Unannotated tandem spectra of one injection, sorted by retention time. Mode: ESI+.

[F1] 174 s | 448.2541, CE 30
66.920: 26
88.112: 100
97.065: 34
123.081: 30

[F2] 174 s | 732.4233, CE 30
86.096: 2
184.073: 100
185.076: 2

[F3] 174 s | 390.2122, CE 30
88.112: 100
88.867: 43
114.142: 42
149.023: 69
220.810: 45

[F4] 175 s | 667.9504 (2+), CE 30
166.159: 9
184.073: 22
184.169: 45
202.107: 15
285.181: 9
302.197: 6
325.722: 7
375.766: 10
385.268: 15
476.316: 15
476.818: 11
517.356: 39
517.859: 25
518.356: 9
617.905: 13
618.409: 14
667.951: 100
669.453: 7
868.546: 17
869.556: 8
1151.728: 15
1152.732: 10

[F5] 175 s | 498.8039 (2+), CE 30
109.163: 9
123.117: 43
150.122: 8
159.065: 12
184.072: 10
202.108: 22
216.122: 100
260.736: 8
284.188: 13
284.685: 31
285.185: 17
291.194: 14
298.199: 10
304.662: 8
391.744: 69
392.246: 16
433.254: 9
485.289: 14
491.506: 8
498.804: 41
699.410: 34
700.407: 11

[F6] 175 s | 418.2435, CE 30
88.112: 80
97.065: 100
123.080: 79
141.092: 55
253.725: 50
394.446: 61

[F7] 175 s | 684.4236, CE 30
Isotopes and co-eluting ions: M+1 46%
86.096: 3
184.073: 100
501.323: 2

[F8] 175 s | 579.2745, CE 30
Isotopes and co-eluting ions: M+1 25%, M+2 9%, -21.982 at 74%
96.854: 3
184.072: 6
254.854: 3
360.206: 3
501.423: 3
561.267: 10
579.274: 100

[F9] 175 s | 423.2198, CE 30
52.431: 75
91.375: 84
123.079: 100
166.830: 77

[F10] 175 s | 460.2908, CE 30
63.186: 33
81.544: 38
88.112: 76
97.740: 32
110.497: 29
119.086: 100
148.048: 37
214.589: 36

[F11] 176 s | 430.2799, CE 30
61.891: 54
88.112: 100
104.074: 58
123.080: 56
169.085: 51

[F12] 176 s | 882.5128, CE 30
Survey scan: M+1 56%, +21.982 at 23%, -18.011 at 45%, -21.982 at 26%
104.107: 2
125.000: 2
184.073: 100
346.947: 2
699.417: 3
882.510: 3

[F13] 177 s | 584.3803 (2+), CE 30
123.117: 39
133.086: 15
184.169: 33
202.107: 33
216.123: 100
217.126: 22
284.186: 18
284.683: 15
285.183: 30
298.202: 15
326.224: 17
335.231: 23
375.766: 15
376.269: 20
433.285: 32
476.818: 64
477.320: 21
485.287: 19
533.835: 34
584.380: 84
868.553: 14
869.557: 35

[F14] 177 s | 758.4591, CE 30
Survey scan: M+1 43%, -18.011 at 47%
86.097: 3
184.073: 100
531.312: 2
575.343: 2
599.938: 2

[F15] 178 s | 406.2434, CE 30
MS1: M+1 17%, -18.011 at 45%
88.112: 100
95.942: 61
184.074: 75
270.212: 72

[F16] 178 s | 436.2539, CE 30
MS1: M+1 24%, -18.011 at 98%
97.065: 100
101.060: 63
113.059: 80
216.949: 69

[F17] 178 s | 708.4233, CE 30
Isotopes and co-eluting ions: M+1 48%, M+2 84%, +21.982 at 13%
86.097: 3
184.073: 100

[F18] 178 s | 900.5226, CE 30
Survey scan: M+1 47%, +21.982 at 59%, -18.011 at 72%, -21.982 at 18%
184.073: 100
185.077: 2
717.454: 2

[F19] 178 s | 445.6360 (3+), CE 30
184.169: 16
227.244: 15
285.184: 17
331.927: 15
334.728: 50
335.229: 20
412.273: 18
445.634: 100
585.378: 17

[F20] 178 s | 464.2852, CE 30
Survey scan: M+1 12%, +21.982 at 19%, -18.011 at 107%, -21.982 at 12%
75.973: 79
88.111: 100
97.065: 93
99.044: 93

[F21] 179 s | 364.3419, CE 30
97.065: 63
99.045: 100
101.060: 55
104.993: 45
127.038: 50
269.857: 50
333.836: 47

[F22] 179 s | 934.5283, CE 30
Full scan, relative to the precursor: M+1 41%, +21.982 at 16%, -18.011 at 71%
125.000: 2
184.073: 100
552.027: 2
562.099: 2
784.746: 2

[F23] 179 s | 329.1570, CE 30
59.909: 80
64.237: 94
74.571: 94
83.390: 86
181.296: 79
329.158: 100

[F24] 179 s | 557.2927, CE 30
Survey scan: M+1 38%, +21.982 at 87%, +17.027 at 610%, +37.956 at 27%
119.085: 100
120.089: 2
133.065: 4

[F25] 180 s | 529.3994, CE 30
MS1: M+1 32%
104.107: 2
184.073: 100
185.077: 2

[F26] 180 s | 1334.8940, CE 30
166.159: 8
184.072: 4
184.169: 42
207.824: 3
243.087: 3
285.182: 5
302.196: 4
385.268: 13
467.348: 9
650.427: 3
668.447: 10
750.524: 10
951.628: 7
1033.705: 9
1234.786: 10
1334.892: 100

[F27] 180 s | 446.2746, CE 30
88.112: 95
102.091: 47
102.128: 35
123.117: 59
143.094: 50
156.886: 31
202.108: 51
234.177: 46
285.186: 59
334.727: 100
335.230: 67

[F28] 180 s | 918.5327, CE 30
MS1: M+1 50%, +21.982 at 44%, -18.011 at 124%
184.073: 100
185.078: 3
344.252: 2
573.004: 2

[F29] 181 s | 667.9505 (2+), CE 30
166.159: 5
184.073: 7
184.169: 32
202.108: 7
285.182: 5
302.197: 4
334.728: 4
375.767: 10
376.269: 4
385.269: 8
426.271: 4
476.317: 15
476.817: 5
517.356: 34
517.858: 18
617.907: 17
618.407: 11
667.950: 100
868.558: 13
869.558: 5
1151.728: 10
1152.730: 6

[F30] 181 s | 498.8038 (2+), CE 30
115.039: 9
123.117: 36
159.065: 14
170.522: 6
202.108: 22
216.123: 100
217.126: 10
242.139: 7
284.188: 12
284.683: 33
285.187: 12
291.195: 12
298.201: 7
391.746: 59
392.245: 21
485.290: 16
498.803: 53
530.408: 6
699.409: 28
700.410: 14

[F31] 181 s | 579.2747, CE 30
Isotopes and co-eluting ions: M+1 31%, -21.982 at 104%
104.128: 2
184.073: 9
445.053: 2
561.264: 8
579.274: 100

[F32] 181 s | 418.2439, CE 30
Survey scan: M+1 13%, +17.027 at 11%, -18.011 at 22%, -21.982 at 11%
88.112: 100
123.081: 64
161.057: 48
173.207: 40

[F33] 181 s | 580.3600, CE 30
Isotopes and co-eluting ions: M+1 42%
84.081: 3
121.837: 3
184.073: 100
289.730: 3
580.368: 4

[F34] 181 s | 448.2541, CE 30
65.065: 21
88.112: 100
97.065: 23
101.060: 27

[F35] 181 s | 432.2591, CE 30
88.112: 100
119.086: 49
123.080: 32
260.273: 33

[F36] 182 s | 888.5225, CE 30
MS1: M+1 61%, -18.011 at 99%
184.073: 100
185.077: 3
888.518: 3

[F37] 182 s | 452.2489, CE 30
53.037: 45
89.060: 100
133.086: 76
231.795: 39

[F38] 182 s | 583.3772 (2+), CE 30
123.117: 20
184.169: 17
202.107: 15
216.123: 58
284.185: 8
284.683: 10
285.182: 10
298.201: 8
325.722: 12
334.727: 16
375.767: 18
376.268: 8
432.783: 16
476.317: 28
476.818: 14
485.286: 10
533.332: 14
533.835: 8
583.377: 100
585.374: 8
868.552: 21
869.556: 8

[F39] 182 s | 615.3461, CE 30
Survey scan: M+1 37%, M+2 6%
89.060: 100
133.086: 92
141.166: 26
177.112: 36

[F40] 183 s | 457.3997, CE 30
59.060: 100
88.112: 83
116.070: 66
123.080: 67
137.057: 55
262.959: 55
398.326: 91

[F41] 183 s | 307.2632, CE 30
83.027: 65
83.049: 100
107.109: 67
121.101: 74
280.955: 64
307.268: 71

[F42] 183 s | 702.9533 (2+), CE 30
166.158: 9
184.073: 100
202.108: 9
216.123: 18
284.184: 5
285.181: 7
298.200: 12
312.714: 19
313.217: 5
341.245: 10
423.321: 6
485.286: 7
541.351: 7
574.377: 9
574.876: 5
595.897: 5
636.932: 10
637.434: 7
702.953: 49
824.530: 9
1107.713: 11
1108.706: 6

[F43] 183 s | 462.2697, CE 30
59.060: 57
88.112: 100
88.904: 37
97.065: 53
102.016: 42
102.127: 57
123.116: 39
142.127: 46
334.727: 73

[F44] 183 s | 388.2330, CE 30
74.096: 35
88.112: 100
93.865: 37
184.074: 50
250.157: 30
262.850: 35
331.210: 33

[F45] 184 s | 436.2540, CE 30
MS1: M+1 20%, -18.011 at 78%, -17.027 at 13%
63.076: 89
63.980: 85
87.004: 81
92.120: 91
99.044: 86
100.011: 86
115.865: 82
132.845: 79
143.059: 90
168.022: 93
179.060: 80
185.043: 80
197.228: 90
201.018: 81
245.885: 92
265.802: 85
275.210: 82
359.894: 81
373.673: 100
425.269: 84
428.493: 96
430.323: 79

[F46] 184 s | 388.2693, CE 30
54.976: 20
88.112: 100
169.085: 29
184.073: 54
237.815: 23
265.277: 22

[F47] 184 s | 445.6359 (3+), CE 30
143.094: 15
184.132: 14
184.170: 16
185.296: 12
193.139: 23
202.107: 22
234.178: 22
256.491: 14
284.684: 35
334.727: 100
335.230: 31
412.274: 59
412.608: 15
445.637: 80
485.287: 21
585.377: 38
586.379: 19
656.541: 15

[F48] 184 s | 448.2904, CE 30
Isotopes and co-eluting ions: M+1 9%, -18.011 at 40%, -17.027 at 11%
88.112: 100
97.065: 52
99.044: 53
102.128: 42
125.102: 43
333.866: 45

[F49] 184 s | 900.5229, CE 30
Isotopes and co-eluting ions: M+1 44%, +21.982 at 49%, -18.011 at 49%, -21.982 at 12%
184.073: 100
185.076: 3

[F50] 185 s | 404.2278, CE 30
88.112: 100
99.044: 38
129.033: 38
197.832: 46
237.994: 36

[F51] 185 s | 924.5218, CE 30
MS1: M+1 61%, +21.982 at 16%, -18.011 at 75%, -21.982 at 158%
184.073: 100
185.076: 4
741.445: 2

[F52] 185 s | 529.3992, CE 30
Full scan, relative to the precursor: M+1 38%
86.096: 3
184.073: 100
185.077: 2

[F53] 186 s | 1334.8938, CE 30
166.159: 9
184.170: 44
202.108: 5
260.806: 3
285.181: 9
302.195: 7
324.215: 2
367.258: 5
385.270: 16
467.349: 13
585.380: 2
668.446: 12
714.270: 3
750.524: 8
951.627: 11
1033.693: 11
1132.209: 2
1234.807: 11
1315.516: 2
1334.893: 100

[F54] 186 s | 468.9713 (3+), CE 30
177.777: 36
180.979: 41
202.108: 96
216.123: 51
249.129: 35
284.183: 46
285.183: 48
312.715: 67
397.602: 52
397.932: 100
485.286: 81
541.352: 46
608.278: 39
1244.255: 38

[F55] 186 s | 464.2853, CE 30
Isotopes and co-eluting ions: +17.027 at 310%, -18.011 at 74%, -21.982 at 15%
88.112: 100
115.075: 77
314.933: 66
453.545: 67

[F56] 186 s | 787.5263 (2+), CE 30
166.159: 7
184.073: 100
184.171: 11
202.107: 8
284.186: 5
341.244: 11
423.322: 6
476.319: 6
476.823: 5
485.287: 5
517.355: 5
517.859: 6
595.889: 5
617.905: 9
636.936: 5
637.431: 5
658.947: 5
737.479: 9
737.987: 5
787.528: 54
868.552: 5
1151.729: 8

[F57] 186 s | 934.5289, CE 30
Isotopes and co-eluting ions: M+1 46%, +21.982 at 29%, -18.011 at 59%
184.073: 100
185.078: 4

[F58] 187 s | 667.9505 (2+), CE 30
166.159: 4
184.073: 6
184.169: 25
202.107: 6
285.182: 5
302.196: 5
325.723: 6
375.767: 11
385.270: 5
426.271: 4
467.317: 5
476.317: 17
476.821: 7
517.357: 23
517.858: 14
617.904: 18
618.405: 11
667.951: 100
868.552: 10
869.558: 4
1151.732: 8
1152.733: 5

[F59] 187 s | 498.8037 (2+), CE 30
104.107: 14
123.117: 43
159.065: 10
184.073: 13
186.078: 7
202.107: 23
216.123: 100
217.126: 12
242.138: 7
284.186: 12
284.683: 29
285.184: 10
291.195: 10
298.202: 8
391.744: 61
392.244: 28
485.284: 18
486.294: 6
498.804: 53
699.408: 33
700.409: 10
742.451: 7

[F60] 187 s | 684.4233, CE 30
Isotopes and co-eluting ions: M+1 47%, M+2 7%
86.096: 3
184.073: 100
684.425: 4

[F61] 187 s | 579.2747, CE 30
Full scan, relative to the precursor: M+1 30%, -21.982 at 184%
85.884: 6
184.074: 24
218.905: 6
338.048: 7
579.273: 100

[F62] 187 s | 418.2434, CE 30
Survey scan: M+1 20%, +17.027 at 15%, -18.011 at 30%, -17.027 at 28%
50.304: 54
56.133: 63
63.172: 65
74.096: 71
88.112: 100
90.737: 58

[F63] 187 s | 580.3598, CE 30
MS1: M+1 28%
86.096: 3
163.830: 3
184.073: 100
407.010: 3

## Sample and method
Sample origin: Caenorhabditis elegans
Mass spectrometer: Thermo Orbitrap ID-X Tribrid
Time: day 1 adult
Method: positive mode lipidomics, C18
Medium: NGM plates with OP50, 51 mM NaCl
Genotype: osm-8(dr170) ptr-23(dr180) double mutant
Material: whole worms (day 1 adults)
Sample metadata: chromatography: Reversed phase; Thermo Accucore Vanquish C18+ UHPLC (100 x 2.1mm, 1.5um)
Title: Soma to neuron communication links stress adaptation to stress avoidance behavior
